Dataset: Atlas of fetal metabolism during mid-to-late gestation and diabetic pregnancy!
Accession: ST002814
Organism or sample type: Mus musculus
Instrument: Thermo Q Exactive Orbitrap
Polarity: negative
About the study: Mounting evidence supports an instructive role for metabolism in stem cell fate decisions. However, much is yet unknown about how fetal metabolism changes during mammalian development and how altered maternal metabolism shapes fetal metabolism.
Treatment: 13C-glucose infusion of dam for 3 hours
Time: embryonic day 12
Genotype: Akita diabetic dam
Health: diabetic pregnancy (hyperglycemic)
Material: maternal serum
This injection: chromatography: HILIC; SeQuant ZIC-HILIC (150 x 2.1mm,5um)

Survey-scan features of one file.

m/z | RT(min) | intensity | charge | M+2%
191.090 | 5.76 | 3.2e4 | - | -
397.064 | 5.76 | 3.1e4 | - | -
253.034 | 5.76 | 2.9e4 | - | -
174.976 | 5.76 | 2.9e4 | - | -
377.140 | 5.76 | 2.5e4 | - | -
296.072 | 5.76 | 2.3e4 | - | -
213.000 | 5.76 | 2.1e4 | - | -
197.956 | 5.76 | 2.0e4 | - | -
233.102 | 5.76 | 1.7e4 | - | -
110.023 | 5.76 | 1.6e4 | - | -
480.138 | 5.81 | 1.4e5 | 1 | -
239.565 | 5.81 | 1.1e5 | - | -
206.045 | 5.81 | 1.0e5 | - | -
632.170 | 5.81 | 9.3e4 | - | -
250.035 | 5.81 | 8.7e4 | - | -
122.966 | 5.81 | 7.4e4 | - | -
298.912 | 5.81 | 4.4e4 | - | -
191.087 | 5.81 | 3.9e4 | - | -
165.075 | 5.81 | 3.8e4 | - | -
154.946 | 5.81 | 3.7e4 | - | -
192.086 | 5.81 | 3.6e4 | - | -
326.959 | 5.81 | 3.5e4 | - | -
134.971 | 5.81 | 2.8e4 | - | -
208.069 | 5.81 | 2.6e4 | - | -
166.956 | 5.81 | 2.6e4 | - | -
364.083 | 5.81 | 2.5e4 | - | -
283.077 | 5.81 | 2.2e4 | - | -
166.110 | 5.81 | 2.2e4 | - | -
181.035 | 5.81 | 2.2e4 | - | -
174.953 | 5.81 | 2.1e4 | - | -
165.996 | 5.81 | 2.0e4 | - | -
470.007 | 5.81 | 1.9e4 | - | -
138.940 | 5.81 | 1.9e4 | - | -
168.076 | 5.86 | 3.7e5 | 1 | -
258.920 | 5.86 | 8.3e4 | - | -
276.930 | 5.86 | 6.6e4 | - | -
331.090 | 5.86 | 4.6e4 | - | -
342.041 | 5.86 | 4.2e4 | - | -
178.016 | 5.86 | 4.1e4 | - | -
217.071 | 5.86 | 3.9e4 | - | -
353.071 | 5.86 | 3.7e4 | - | -
209.089 | 5.86 | 2.7e4 | - | -
784.146 | 5.86 | 2.2e4 | - | -
253.092 | 5.86 | 2.1e4 | - | -
116.016 | 5.86 | 2.0e4 | - | -
227.091 | 5.86 | 2.0e4 | - | -
166.060 | 5.86 | 1.7e4 | - | -
259.919 | 5.86 | 1.5e4 | - | -
138.986 | 5.86 | 1.5e4 | - | -
179.055 | 5.92 | 4.7e5 | 1 | -
105.018 | 5.92 | 3.3e5 | 1 | -
157.085 | 5.92 | 6.9e4 | - | -
140.070 | 5.92 | 6.8e4 | - | -
114.022 | 5.92 | 3.5e4 | - | -
108.028 | 5.92 | 3.3e4 | - | -
152.001 | 5.92 | 2.8e4 | - | -
406.900 | 5.92 | 2.4e4 | - | -
302.054 | 5.92 | 2.1e4 | - | -
361.073 | 5.92 | 2.0e4 | - | -
116.927 | 5.92 | 2.0e4 | - | -
280.102 | 5.92 | 2.0e4 | - | -
153.090 | 5.92 | 1.8e4 | - | -
226.995 | 5.92 | 1.6e4 | - | -
187.107 | 5.97 | 3.3e5 | 1 | -
177.039 | 5.97 | 2.5e5 | 1 | 13
249.006 | 5.97 | 1.6e5 | - | -
336.897 | 5.97 | 7.6e4 | 1 | -
160.006 | 5.97 | 5.1e4 | - | -
183.059 | 5.97 | 4.2e4 | - | -
235.952 | 5.97 | 3.1e4 | - | -
320.088 | 5.97 | 2.8e4 | - | -
335.901 | 5.97 | 2.1e4 | - | -
308.056 | 5.97 | 2.0e4 | - | -
351.981 | 5.97 | 1.9e4 | - | -
304.980 | 5.97 | 1.9e4 | - | -
275.934 | 5.97 | 1.8e4 | - | -
264.108 | 5.97 | 1.7e4 | - | -
259.117 | 5.97 | 1.6e4 | - | -
202.047 | 6.02 | 4.2e5 | 1 | -
153.026 | 6.02 | 1.2e5 | - | -
132.028 | 6.02 | 1.0e5 | - | -
242.040 | 6.02 | 9.7e4 | - | -
342.132 | 6.02 | 7.9e4 | - | -
413.134 | 6.02 | 6.3e4 | - | -
281.013 | 6.02 | 4.5e4 | - | -
180.049 | 6.02 | 3.6e4 | - | -
333.011 | 6.02 | 2.9e4 | - | -
139.005 | 6.02 | 2.7e4 | - | -
358.990 | 6.02 | 2.7e4 | - | -
193.019 | 6.02 | 2.6e4 | - | -
180.037 | 6.02 | 2.5e4 | - | -
114.050 | 6.02 | 2.4e4 | - | -
145.060 | 6.02 | 2.3e4 | - | -
300.025 | 6.02 | 2.3e4 | - | -
174.076 | 6.02 | 2.2e4 | - | -
258.014 | 6.02 | 2.0e4 | - | -
967.122 | 6.02 | 2.0e4 | - | -
408.983 | 6.02 | 1.7e4 | - | -
305.061 | 6.02 | 1.7e4 | - | -
174.945 | 6.02 | 1.7e4 | - | -
